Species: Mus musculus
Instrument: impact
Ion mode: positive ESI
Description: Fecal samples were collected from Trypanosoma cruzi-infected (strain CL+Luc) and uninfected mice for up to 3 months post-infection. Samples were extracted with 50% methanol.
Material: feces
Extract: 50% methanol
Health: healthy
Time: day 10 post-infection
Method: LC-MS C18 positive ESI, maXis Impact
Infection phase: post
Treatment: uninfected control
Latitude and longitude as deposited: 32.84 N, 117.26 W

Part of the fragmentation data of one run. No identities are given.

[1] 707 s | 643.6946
409.2729 30
438.2883 28
439.2788 32
461.2958 29
467.3153 31
496.3348 43
496.8325 28
512.3337 28
518.3473 29
518.8455 33
519.3309 30
525.3539 41
554.3740 40
623.4127 29
640.4089 82
640.9147 100
641.4205 74
641.9268 37

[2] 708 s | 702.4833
144.0818 25
157.1255 24
175.1369 37
226.9537 100
409.2684 33
438.2870 24
454.2846 23
482.3171 23
496.3418 24
505.3261 31
519.3352 24
555.3604 23
681.9606 23
698.9530 38
699.4672 37
699.9666 37
700.4686 28
702.4802 53

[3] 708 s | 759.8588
117.0964 4
373.2407 4
431.2808 6
438.2871 6
447.2954 4
460.3018 5
467.3135 4
467.8146 4
489.3229 5
496.3325 4
525.3524 4
605.4091 4
679.4628 4
740.1750 11
740.5079 12
740.8462 9
741.1841 4
759.8568 100

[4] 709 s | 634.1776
158.9666 6
175.1374 3
226.9553 15
403.2511 3
446.2878 2
461.3031 2
467.3069 3
489.3269 3
496.3330 3
518.3445 4
519.3353 2
554.3769 3
598.4057 3
609.3876 3
631.1712 3
631.4009 7
632.4039 4
634.1791 100

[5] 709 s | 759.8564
117.0952 4
389.2560 4
409.2688 4
431.2819 5
431.7849 3
438.2898 4
447.2949 4
460.3044 4
467.3096 4
489.3246 4
496.3322 4
518.3448 4
679.4581 4
737.4977 4
740.1765 5
740.5107 6
740.8456 4
759.8557 100

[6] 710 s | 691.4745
89.0653 31
117.0959 37
175.1372 39
226.9543 44
417.2648 28
447.2956 27
453.7980 27
475.3099 27
496.3331 33
525.3483 47
555.3711 38
592.3934 27
621.4207 37
688.9579 81
689.2136 65
689.4554 100
689.7120 51
691.4665 52

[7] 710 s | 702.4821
117.0960 59
133.0907 23
175.1398 21
226.9541 100
233.1792 27
389.2539 25
410.2581 20
467.3138 19
496.3271 26
525.3513 21
681.7000 24
681.9582 53
682.4578 28
698.9598 37
699.4589 37
699.9705 38
700.4653 32
702.4827 65

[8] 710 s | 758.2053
117.0968 81
389.2524 73
402.2611 61
431.2848 72
433.2764 71
438.2893 100
447.2963 61
460.3037 66
467.3112 83
489.3241 83
496.3301 83
518.3461 85
563.3772 63
723.4903 62
737.5060 72
740.1793 62
740.5132 72
755.1824 71

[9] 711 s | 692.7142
117.0956 8
157.1281 6
177.1201 4
226.9578 4
233.1776 4
417.2691 5
438.2850 4
447.2926 4
453.2997 7
496.3336 5
504.8289 5
525.3524 6
642.4340 4
678.4529 4
679.4509 4
689.2147 8
689.4534 7
692.7153 100

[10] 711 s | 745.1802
380.2492 5
389.2522 6
438.2900 11
438.7902 6
447.2946 9
467.3112 9
496.3297 6
505.3372 6
525.3530 6
621.4193 6
679.4579 7
725.4981 53
725.8333 63
726.1677 33
726.5018 15
726.8361 7
737.5038 5
745.1811 100

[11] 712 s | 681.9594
133.0919 6
226.9540 6
374.2295 7
388.2446 6
461.2927 6
468.2926 5
475.3051 5
482.3184 6
490.3157 9
497.3224 6
505.3222 6
533.3515 6
562.3786 6
678.4552 21
678.7119 9
678.9570 8
679.4547 6
681.9590 100

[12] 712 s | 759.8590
117.0959 4
175.1381 3
402.2614 4
409.2726 4
431.2822 5
438.2907 6
447.2963 4
460.3045 5
467.3098 5
467.8169 3
489.3237 5
491.3208 3
496.3372 4
518.3455 4
525.3542 4
679.4628 4
737.5020 3
759.8583 100
